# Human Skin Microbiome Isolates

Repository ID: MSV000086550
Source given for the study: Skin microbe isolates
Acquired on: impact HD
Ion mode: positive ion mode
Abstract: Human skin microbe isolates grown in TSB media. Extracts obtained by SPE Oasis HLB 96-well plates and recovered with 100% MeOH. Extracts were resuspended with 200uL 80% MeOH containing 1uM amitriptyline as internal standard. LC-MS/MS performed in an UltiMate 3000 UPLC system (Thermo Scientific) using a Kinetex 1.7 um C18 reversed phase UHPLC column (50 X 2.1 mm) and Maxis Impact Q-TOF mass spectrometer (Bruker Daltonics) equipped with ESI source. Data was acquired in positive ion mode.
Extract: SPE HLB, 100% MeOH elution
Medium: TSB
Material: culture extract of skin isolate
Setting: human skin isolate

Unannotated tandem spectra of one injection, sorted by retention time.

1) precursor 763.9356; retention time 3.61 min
MZ: 70.033; 86.030; 86.066; 148.988; 183.131; 195.094; 205.020; 211.126; 212.131; 213.105; 263.125; 264.127; 360.183; 361.188; 382.167; 405.022; 622.027; 659.363; 707.391; 707.890; 708.394; 763.935
I: 13; 6; 5; 4; 18; 5; 9; 17; 6; 6; 31; 6; 100; 21; 11; 9; 28; 5; 31; 32; 16; 11

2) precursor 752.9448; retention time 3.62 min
MZ: 70.032; 126.030; 195.094; 197.109; 211.126; 263.125; 264.129; 308.184; 360.183; 361.188; 362.186; 638.351; 751.439
I: 5; 3; 4; 3; 3; 40; 7; 5; 100; 20; 4; 4; 5

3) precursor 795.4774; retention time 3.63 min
MZ: 86.066; 127.062; 169.114; 171.041; 172.046; 183.129; 199.090; 209.073; 211.126; 227.088; 231.153; 280.151; 308.152; 393.246; 421.239; 439.251; 441.305; 478.264; 552.822; 622.026; 644.013; 795.479
I: 14; 10; 15; 100; 16; 8; 10; 17; 19; 7; 18; 13; 13; 9; 11; 11; 19; 9; 7; 8; 11; 10

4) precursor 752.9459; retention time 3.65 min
MZ: 70.031; 126.029; 130.977; 150.985; 189.068; 195.097; 211.126; 263.125; 264.129; 360.183; 361.187; 362.186; 459.259; 638.352; 751.432
I: 4; 4; 3; 5; 4; 4; 4; 39; 8; 100; 21; 4; 3; 5; 5

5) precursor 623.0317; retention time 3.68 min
MZ: 125.966; 269.923; 289.931; 290.916; 331.944; 333.940; 351.951; 353.946; 373.956; 393.964; 395.961; 413.971; 415.966; 455.982; 457.978; 475.990; 477.985; 478.985; 540.003; 541.006; 558.015; 623.031
I: 5; 5; 8; 6; 14; 4; 11; 5; 5; 24; 5; 15; 15; 22; 8; 24; 41; 4; 100; 11; 33; 94

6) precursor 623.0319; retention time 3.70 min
MZ: 125.966; 269.924; 287.935; 289.932; 290.915; 291.927; 329.949; 331.944; 351.951; 353.947; 393.964; 395.961; 413.971; 415.966; 455.982; 457.979; 475.990; 477.985; 540.004; 541.006; 558.015; 623.031
I: 5; 5; 5; 9; 4; 5; 4; 14; 10; 5; 28; 5; 16; 14; 20; 7; 25; 40; 100; 11; 32; 87

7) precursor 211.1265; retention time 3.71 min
MZ: 70.032; 72.011; 74.979; 86.066; 92.990; 96.052; 98.031; 112.001; 112.961; 114.065; 124.089; 127.059; 130.975; 137.048; 138.104; 139.105; 148.991; 153.043; 154.051; 183.128; 197.108; 211.126
I: 74; 12; 6; 29; 9; 5; 67; 16; 8; 49; 6; 10; 11; 5; 87; 6; 17; 28; 100; 34; 8; 75

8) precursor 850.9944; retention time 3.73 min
MZ: 86.066; 169.112; 183.130; 197.110; 211.127; 231.154; 232.158; 324.218; 338.125; 409.202; 410.205; 437.198; 438.201; 441.302; 442.306; 550.284; 551.288; 607.308; 608.313; 615.873; 630.840; 631.343
I: 18; 54; 27; 12; 31; 65; 11; 23; 46; 45; 13; 100; 26; 44; 14; 42; 15; 20; 8; 9; 12; 10

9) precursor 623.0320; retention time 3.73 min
MZ: 287.935; 289.931; 290.916; 311.937; 329.948; 331.943; 333.941; 351.951; 353.947; 373.956; 393.964; 395.960; 413.970; 415.967; 455.983; 457.978; 475.990; 477.985; 540.004; 541.009; 558.016; 623.031
I: 4; 7; 4; 4; 4; 11; 4; 8; 4; 4; 22; 4; 13; 14; 18; 6; 21; 36; 98; 10; 31; 100

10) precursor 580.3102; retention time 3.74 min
MZ: 70.033; 84.014; 86.066; 118.060; 167.062; 169.113; 170.117; 195.058; 197.110; 213.069; 231.154; 241.067; 338.124; 424.207; 433.871; 499.236; 500.282; 500.950
I: 55; 19; 66; 34; 20; 100; 14; 30; 20; 18; 54; 24; 21; 36; 15; 16; 22; 15

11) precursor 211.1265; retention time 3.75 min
MZ: 70.032; 72.012; 83.984; 86.065; 92.991; 98.031; 98.946; 100.046; 114.065; 127.061; 130.977; 135.003; 138.102; 139.108; 153.042; 154.051; 155.056; 155.130; 167.134; 183.129; 197.114; 211.127
I: 61; 9; 8; 30; 8; 74; 6; 7; 37; 9; 7; 6; 58; 7; 20; 100; 7; 18; 7; 45; 7; 60

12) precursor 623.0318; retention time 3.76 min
MZ: 269.924; 289.931; 290.915; 291.927; 329.948; 331.944; 333.940; 351.951; 353.947; 373.957; 393.964; 395.960; 413.970; 415.966; 455.983; 457.979; 475.989; 477.985; 540.004; 541.008; 558.015; 623.032
I: 5; 7; 4; 4; 4; 13; 4; 9; 5; 4; 25; 5; 14; 15; 20; 6; 25; 37; 100; 10; 34; 100

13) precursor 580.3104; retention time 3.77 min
MZ: 70.033; 84.013; 86.067; 102.026; 118.059; 130.976; 150.985; 167.060; 169.112; 170.114; 195.059; 197.111; 213.070; 231.156; 241.066; 338.122; 409.202; 424.213; 425.208; 478.228; 514.260
I: 41; 23; 64; 16; 40; 19; 20; 21; 100; 21; 35; 28; 20; 39; 16; 25; 23; 44; 16; 28; 16

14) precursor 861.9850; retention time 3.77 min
MZ: 169.113; 183.129; 197.110; 211.127; 231.154; 338.125; 409.206; 437.196; 438.205; 441.300; 550.284; 607.314; 740.885; 741.935; 742.448; 789.444; 789.947; 812.441; 812.950; 813.464; 813.946; 861.984
I: 3; 3; 1; 3; 6; 4; 4; 6; 2; 2; 2; 1; 2; 2; 3; 1; 2; 3; 4; 2; 2; 100

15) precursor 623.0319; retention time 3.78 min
MZ: 269.924; 287.936; 289.931; 290.915; 291.926; 329.948; 331.944; 351.951; 353.947; 373.957; 393.963; 395.960; 413.971; 415.966; 455.982; 457.978; 475.989; 477.985; 540.004; 541.005; 558.015; 623.031
I: 6; 6; 7; 5; 5; 5; 15; 10; 5; 5; 28; 5; 16; 15; 22; 7; 25; 41; 100; 10; 36; 95

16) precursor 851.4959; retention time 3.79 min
MZ: 86.066; 169.112; 183.129; 197.110; 211.129; 231.154; 324.216; 338.125; 409.202; 410.203; 437.198; 438.200; 441.300; 550.289; 551.285; 607.307; 616.842; 630.839; 644.015; 679.374; 683.399; 711.394
I: 20; 58; 29; 17; 42; 62; 18; 42; 52; 8; 100; 20; 42; 33; 13; 15; 10; 8; 19; 8; 8; 10

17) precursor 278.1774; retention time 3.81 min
MZ: 84.050; 91.024; 105.042; 115.028; 117.043; 129.045; 141.046; 155.063; 178.057; 179.065; 191.066; 192.072; 193.082; 203.067; 204.075; 205.083; 217.085; 218.092; 219.095; 233.116; 234.119; 278.178
I: 8; 46; 60; 16; 63; 26; 11; 33; 30; 34; 100; 26; 16; 38; 34; 53; 16; 73; 11; 67; 11; 27

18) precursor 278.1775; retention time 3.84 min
MZ: 91.024; 105.042; 115.027; 117.044; 129.045; 141.046; 155.063; 178.057; 179.065; 191.067; 192.072; 193.082; 203.067; 204.075; 205.083; 206.086; 217.084; 218.092; 219.095; 233.117; 234.119; 278.178
I: 54; 73; 16; 69; 25; 10; 38; 37; 32; 100; 26; 19; 35; 37; 62; 8; 13; 76; 10; 69; 10; 29

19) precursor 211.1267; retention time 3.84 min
MZ: 70.032; 72.011; 86.066; 92.991; 98.032; 98.946; 99.018; 114.064; 126.052; 130.976; 138.104; 139.108; 148.989; 153.043; 154.051; 155.054; 155.133; 166.102; 167.133; 183.130; 194.098; 211.127
I: 100; 8; 27; 21; 60; 12; 5; 49; 9; 16; 77; 7; 11; 23; 94; 10; 10; 6; 13; 19; 9; 68

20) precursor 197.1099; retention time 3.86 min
MZ: 70.032; 72.048; 86.944; 98.031; 98.946; 100.048; 102.938; 116.960; 124.087; 124.993; 126.052; 132.933; 136.995; 137.048; 141.116; 142.928; 150.947; 153.043; 154.052; 169.111; 180.078; 197.110
I: 52; 18; 7; 51; 34; 8; 7; 14; 48; 7; 17; 17; 6; 11; 17; 6; 18; 26; 100; 40; 7; 29

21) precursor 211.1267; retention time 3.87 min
MZ: 70.033; 72.011; 86.065; 96.052; 98.031; 99.033; 110.033; 111.998; 114.064; 126.053; 127.063; 130.977; 138.104; 148.990; 153.045; 154.050; 155.131; 167.133; 183.129; 194.098; 209.109; 211.126
I: 67; 10; 25; 8; 48; 8; 7; 9; 50; 8; 7; 10; 72; 13; 18; 100; 14; 8; 28; 10; 8; 67

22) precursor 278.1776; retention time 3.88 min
MZ: 91.024; 98.946; 105.041; 115.028; 117.043; 129.045; 130.979; 141.045; 155.063; 178.057; 179.065; 191.066; 192.075; 193.083; 203.069; 204.075; 205.083; 217.083; 218.092; 219.096; 233.116; 278.178
I: 37; 14; 49; 21; 50; 19; 10; 14; 46; 28; 31; 100; 24; 22; 28; 39; 34; 19; 47; 11; 48; 21

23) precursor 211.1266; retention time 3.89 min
MZ: 70.032; 72.011; 86.066; 92.991; 98.030; 110.033; 112.000; 112.965; 114.065; 127.061; 130.978; 137.045; 138.104; 148.990; 153.041; 154.051; 155.054; 155.132; 166.105; 183.130; 194.093; 211.127
I: 76; 10; 10; 14; 85; 6; 13; 7; 49; 8; 11; 10; 77; 9; 24; 100; 10; 19; 6; 26; 5; 43

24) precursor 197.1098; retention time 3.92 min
MZ: 70.032; 72.049; 74.978; 98.031; 98.947; 99.034; 116.960; 118.981; 124.085; 124.993; 130.977; 132.934; 141.117; 142.928; 150.944; 153.044; 153.117; 154.051; 155.005; 169.075; 169.112; 197.110
I: 49; 20; 5; 43; 23; 6; 11; 5; 53; 8; 6; 13; 12; 6; 12; 21; 6; 100; 5; 7; 25; 19

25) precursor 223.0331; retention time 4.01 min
MZ: 98.945; 130.976; 148.991; 151.000; 152.986; 170.995; 178.944; 190.982; 191.984; 192.977; 196.957; 207.014; 208.994; 209.992; 210.985
I: 8; 35; 9; 11; 7; 7; 6; 63; 18; 9; 8; 53; 100; 15; 9

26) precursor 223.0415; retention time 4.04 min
MZ: 98.948; 116.959; 118.971; 130.975; 136.985; 148.991; 151.002; 164.966; 169.013; 170.016; 178.943; 188.998; 190.982; 191.984; 192.977; 194.976; 207.015; 208.014; 208.994; 209.992; 210.993; 214.967
I: 4; 3; 4; 4; 3; 3; 4; 3; 6; 3; 4; 3; 59; 9; 5; 4; 50; 10; 100; 9; 8; 6

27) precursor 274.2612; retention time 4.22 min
MZ: 70.031; 88.046; 91.025; 102.062; 105.041; 106.060; 112.961; 130.977; 179.064; 191.064; 203.064; 218.096; 230.231; 256.249; 274.260
I: 6; 11; 3; 2; 2; 9; 2; 2; 2; 5; 2; 2; 7; 18; 100

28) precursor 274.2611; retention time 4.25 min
MZ: 70.034; 88.046; 91.023; 102.062; 106.059; 191.067; 212.218; 230.233; 256.248; 257.254; 274.261
I: 2; 13; 2; 7; 12; 2; 2; 6; 15; 5; 100

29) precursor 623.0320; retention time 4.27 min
MZ: 125.966; 269.924; 287.936; 289.931; 290.915; 329.949; 331.945; 333.939; 351.951; 353.947; 373.957; 393.964; 413.971; 415.966; 455.983; 457.978; 475.990; 477.986; 540.004; 541.006; 558.015; 623.032
I: 5; 5; 5; 8; 5; 5; 14; 5; 10; 6; 5; 26; 16; 16; 23; 6; 26; 38; 100; 11; 32; 86

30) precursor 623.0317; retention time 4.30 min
MZ: 125.966; 269.924; 287.936; 289.931; 290.916; 291.927; 329.949; 331.945; 351.951; 353.946; 373.956; 393.963; 413.971; 415.966; 455.982; 457.977; 475.990; 477.986; 540.004; 541.006; 558.014; 623.032
I: 5; 5; 5; 8; 5; 5; 5; 13; 9; 5; 5; 24; 18; 14; 21; 6; 24; 40; 100; 11; 33; 91

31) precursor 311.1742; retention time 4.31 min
MZ: 83.019; 111.017; 125.035; 130.978; 135.021; 153.032; 163.090; 181.029; 181.103; 191.088; 195.085; 209.100; 210.102; 237.097
I: 4; 18; 7; 5; 4; 18; 7; 4; 9; 18; 4; 100; 9; 14

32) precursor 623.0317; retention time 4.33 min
MZ: 269.924; 289.932; 290.916; 291.927; 329.949; 331.943; 333.940; 351.952; 353.947; 373.957; 393.964; 395.960; 413.970; 415.967; 455.983; 457.980; 475.990; 477.985; 540.004; 541.006; 558.015; 623.032
I: 5; 9; 5; 5; 5; 16; 5; 11; 6; 6; 27; 6; 16; 14; 23; 7; 25; 38; 100; 11; 36; 99

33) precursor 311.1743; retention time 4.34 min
MZ: 98.946; 109.001; 111.017; 125.034; 135.022; 145.078; 148.989; 153.030; 163.090; 181.102; 191.087; 193.064; 209.100; 210.104; 219.096; 237.098
I: 5; 4; 13; 8; 5; 4; 3; 18; 4; 9; 24; 4; 100; 9; 3; 11

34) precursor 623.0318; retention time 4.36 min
MZ: 269.924; 287.935; 289.930; 290.915; 329.948; 331.944; 333.940; 351.951; 353.947; 373.955; 393.963; 395.959; 413.970; 415.966; 455.983; 457.979; 475.989; 477.985; 540.004; 541.007; 558.015; 623.031
I: 6; 5; 8; 5; 4; 14; 5; 10; 5; 5; 24; 5; 14; 14; 19; 6; 23; 36; 100; 10; 33; 90

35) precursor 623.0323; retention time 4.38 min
MZ: 269.923; 287.936; 289.931; 290.915; 291.926; 331.944; 333.940; 351.951; 353.946; 373.956; 393.963; 395.959; 413.970; 415.966; 455.982; 457.978; 475.989; 477.986; 540.003; 541.006; 558.014; 623.032
I: 5; 4; 9; 5; 4; 13; 4; 10; 6; 5; 25; 5; 16; 16; 20; 7; 24; 38; 100; 9; 34; 98

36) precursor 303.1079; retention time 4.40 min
MZ: 105.042; 133.040; 137.070; 151.054; 161.075; 179.087; 180.089; 211.048; 229.055; 247.070
I: 18; 60; 6; 17; 34; 100; 7; 5; 6; 5

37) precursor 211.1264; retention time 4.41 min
MZ: 70.032; 86.066; 98.031; 98.948; 110.033; 112.000; 112.964; 114.064; 124.088; 125.046; 130.976; 134.035; 137.045; 138.103; 139.105; 153.044; 154.051; 155.132; 166.998; 183.130; 194.103; 211.127
I: 84; 32; 68; 6; 11; 14; 8; 35; 6; 6; 9; 8; 8; 68; 9; 11; 100; 18; 6; 27; 13; 55

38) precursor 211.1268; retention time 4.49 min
MZ: 70.032; 72.011; 86.067; 92.990; 98.031; 98.947; 112.000; 114.064; 127.060; 130.975; 137.046; 138.104; 150.040; 153.042; 154.052; 155.056; 155.133; 166.099; 167.130; 183.129; 194.098; 211.127
I: 55; 11; 22; 7; 100; 6; 16; 39; 7; 5; 7; 50; 5; 15; 78; 11; 11; 6; 5; 19; 7; 32

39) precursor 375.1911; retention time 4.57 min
MZ: 126.996; 130.978; 148.990; 154.993; 179.033; 195.065; 211.061; 287.097; 302.121; 315.128; 319.126; 343.164; 344.166; 345.160; 358.187; 359.190; 360.189; 375.191
I: 3; 9; 4; 6; 11; 8; 18; 3; 8; 3; 13; 71; 16; 4; 100; 25; 6; 97

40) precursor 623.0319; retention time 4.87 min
MZ: 269.924; 287.936; 289.931; 290.916; 291.927; 329.948; 331.943; 333.939; 351.951; 353.945; 393.964; 395.960; 413.971; 415.967; 455.983; 457.979; 475.989; 477.985; 540.004; 541.006; 558.015; 623.032
I: 5; 4; 9; 6; 5; 5; 13; 4; 10; 5; 26; 5; 17; 15; 22; 7; 24; 40; 100; 11; 35; 94

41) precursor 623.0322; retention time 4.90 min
MZ: 125.966; 269.925; 287.935; 289.932; 290.916; 291.927; 329.948; 331.944; 351.952; 353.947; 373.956; 393.963; 413.970; 415.967; 455.982; 457.978; 475.990; 477.986; 540.004; 541.008; 558.016; 623.032
I: 5; 5; 5; 9; 5; 5; 5; 16; 11; 5; 6; 26; 18; 14; 23; 7; 25; 40; 100; 10; 35; 96

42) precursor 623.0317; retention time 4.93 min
MZ: 269.924; 287.935; 289.931; 291.926; 329.948; 331.944; 333.939; 351.951; 353.948; 373.956; 393.964; 395.961; 413.971; 415.967; 455.984; 457.980; 475.990; 477.985; 540.004; 541.007; 558.015; 623.031
I: 6; 6; 9; 5; 6; 15; 5; 9; 5; 4; 25; 5; 15; 16; 21; 7; 25; 40; 100; 11; 31; 88

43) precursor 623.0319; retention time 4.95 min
MZ: 125.966; 269.924; 287.935; 289.931; 290.914; 291.927; 331.944; 333.940; 351.952; 353.948; 373.956; 393.964; 413.970; 415.966; 455.983; 457.979; 475.990; 477.985; 540.004; 541.006; 558.014; 623.031
I: 5; 6; 5; 8; 5; 6; 15; 5; 10; 5; 6; 26; 16; 15; 21; 6; 24; 40; 100; 10; 32; 91

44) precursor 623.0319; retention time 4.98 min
MZ: 125.966; 269.923; 287.935; 289.933; 290.915; 331.944; 333.939; 351.951; 373.956; 393.964; 395.959; 413.970; 415.966; 455.982; 457.981; 475.989; 477.985; 478.982; 540.004; 541.006; 558.015; 623.032
I: 4; 5; 5; 7; 4; 13; 4; 9; 4; 24; 4; 15; 15; 20; 6; 22; 39; 4; 100; 8; 32; 93

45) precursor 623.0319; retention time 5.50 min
MZ: 269.924; 287.935; 289.932; 290.916; 291.927; 331.944; 333.939; 351.951; 353.946; 393.964; 395.960; 413.971; 415.966; 455.982; 457.977; 475.989; 477.986; 478.981; 540.004; 541.007; 558.015; 623.032
I: 5; 6; 9; 5; 5; 13; 5; 10; 5; 25; 5; 15; 15; 20; 8; 25; 37; 5; 100; 10; 34; 97

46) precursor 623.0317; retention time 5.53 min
MZ: 269.923; 289.931; 290.915; 291.928; 329.948; 331.944; 351.951; 353.946; 373.955; 393.963; 395.958; 413.970; 415.967; 455.982; 457.979; 475.990; 477.986; 478.983; 540.004; 541.007; 558.015; 623.032
I: 5; 8; 4; 4; 4; 16; 10; 5; 5; 24; 4; 16; 14; 21; 6; 23; 37; 4; 100; 11; 33; 94

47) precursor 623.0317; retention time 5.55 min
MZ: 269.923; 287.935; 289.930; 290.916; 291.926; 329.949; 331.944; 351.952; 353.947; 373.957; 393.963; 395.961; 413.970; 415.967; 455.983; 457.979; 475.990; 477.985; 540.004; 541.006; 558.014; 623.032
I: 6; 5; 7; 5; 5; 5; 14; 8; 4; 4; 25; 4; 15; 13; 22; 6; 24; 40; 100; 9; 31; 89

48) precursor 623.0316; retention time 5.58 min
MZ: 269.922; 287.935; 289.931; 290.914; 329.949; 331.943; 333.939; 351.952; 353.947; 373.955; 393.963; 413.970; 415.967; 455.982; 457.977; 475.990; 477.985; 478.983; 540.004; 541.007; 558.015; 623.032
I: 5; 5; 9; 5; 5; 15; 4; 10; 5; 5; 21; 16; 14; 23; 8; 23; 44; 5; 100; 10; 35; 95

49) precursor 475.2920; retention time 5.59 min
MZ: 251.032; 252.035; 253.037; 269.043; 307.098; 308.101; 363.165; 364.168; 419.227; 473.335
I: 100; 14; 3; 4; 78; 22; 76; 21; 5; 3

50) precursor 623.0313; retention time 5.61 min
MZ: 269.924; 287.935; 289.931; 290.915; 291.926; 311.937; 329.949; 331.944; 351.951; 353.948; 393.963; 395.960; 413.971; 415.966; 455.982; 457.978; 475.990; 477.986; 540.004; 541.007; 558.015; 623.031
I: 5; 5; 8; 5; 6; 5; 6; 14; 10; 6; 26; 5; 15; 16; 20; 7; 24; 39; 100; 11; 31; 89

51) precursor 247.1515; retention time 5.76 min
MZ: 70.032; 83.028; 98.030; 107.032; 120.054; 121.059; 124.061; 125.064; 148.064; 154.051; 165.092; 189.093
I: 6; 5; 9; 11; 21; 8; 100; 7; 24; 29; 13; 6

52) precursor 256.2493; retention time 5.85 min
MZ: 83.054; 88.046; 102.063; 116.079; 158.134; 256.249
I: 7; 17; 10; 6; 4; 100

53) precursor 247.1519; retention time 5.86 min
MZ: 70.033; 98.032; 107.033; 120.055; 124.061; 125.063; 148.065; 154.052; 165.090
I: 5; 9; 8; 8; 100; 9; 30; 13; 9

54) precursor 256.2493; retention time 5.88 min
MZ: 74.028; 88.046; 102.063; 104.964; 116.079; 256.249
I: 4; 13; 11; 5; 5; 100

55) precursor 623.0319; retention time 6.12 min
MZ: 269.924; 289.931; 290.914; 291.927; 311.936; 329.948; 331.945; 333.939; 351.951; 373.957; 393.963; 395.961; 413.971; 415.965; 455.982; 457.978; 475.990; 477.985; 540.004; 541.006; 558.014; 623.032
I: 6; 9; 6; 5; 5; 5; 16; 5; 9; 6; 26; 5; 15; 15; 22; 8; 25; 40; 100; 10; 35; 95

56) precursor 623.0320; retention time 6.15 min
MZ: 125.966; 269.925; 287.936; 289.930; 291.927; 329.947; 331.944; 333.940; 351.952; 353.948; 373.957; 393.963; 413.971; 415.967; 455.984; 457.979; 475.990; 477.986; 540.004; 541.007; 558.015; 623.031
I: 4; 4; 4; 7; 5; 4; 15; 4; 9; 5; 5; 23; 17; 14; 19; 6; 22; 39; 100; 11; 34; 89

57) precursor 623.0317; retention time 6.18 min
MZ: 125.967; 269.924; 287.935; 289.932; 290.915; 331.945; 333.941; 351.951; 353.947; 393.964; 395.961; 413.970; 415.965; 455.982; 457.978; 475.989; 477.985; 478.984; 540.004; 541.006; 558.015; 623.031
I: 4; 5; 5; 7; 5; 13; 4; 11; 7; 25; 5; 13; 14; 21; 6; 21; 40; 4; 99; 10; 34; 100

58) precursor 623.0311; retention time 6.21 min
MZ: 125.967; 274.919; 287.935; 289.931; 290.916; 291.926; 331.944; 333.940; 351.951; 352.937; 353.947; 393.963; 413.971; 415.967; 455.982; 457.979; 475.989; 477.985; 540.004; 541.007; 558.016; 623.031
I: 5; 5; 5; 8; 4; 6; 12; 5; 11; 5; 5; 25; 14; 14; 19; 6; 22; 39; 100; 11; 32; 99

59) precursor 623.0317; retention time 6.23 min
MZ: 269.923; 289.931; 290.916; 291.928; 329.950; 331.944; 351.951; 353.946; 373.956; 393.964; 395.960; 413.971; 415.967; 455.983; 457.979; 475.990; 477.986; 478.984; 540.005; 541.006; 558.017; 623.031
I: 5; 7; 5; 4; 6; 13; 10; 5; 5; 24; 4; 16; 13; 20; 6; 22; 40; 5; 100; 11; 30; 93

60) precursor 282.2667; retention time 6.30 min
MZ: 81.039; 83.054; 88.046; 102.063; 109.074; 116.080; 139.087; 158.131; 282.270
I: 36; 33; 45; 100; 29; 28; 28; 34; 31

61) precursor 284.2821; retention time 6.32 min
MZ: 83.057; 85.071; 88.045; 97.071; 102.062; 135.092; 149.107; 158.133; 282.290; 284.282
I: 4; 3; 11; 3; 6; 3; 3; 4; 3; 100

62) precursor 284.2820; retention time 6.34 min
MZ: 74.026; 81.038; 83.056; 88.046; 91.024; 93.040; 97.072; 102.063; 116.082; 284.283
I: 3; 4; 3; 9; 3; 4; 6; 17; 4; 100

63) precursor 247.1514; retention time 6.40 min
MZ: 98.032; 103.026; 107.032; 120.054; 124.061; 125.065; 148.064; 154.050; 165.091
I: 4; 3; 16; 3; 100; 5; 21; 3; 7
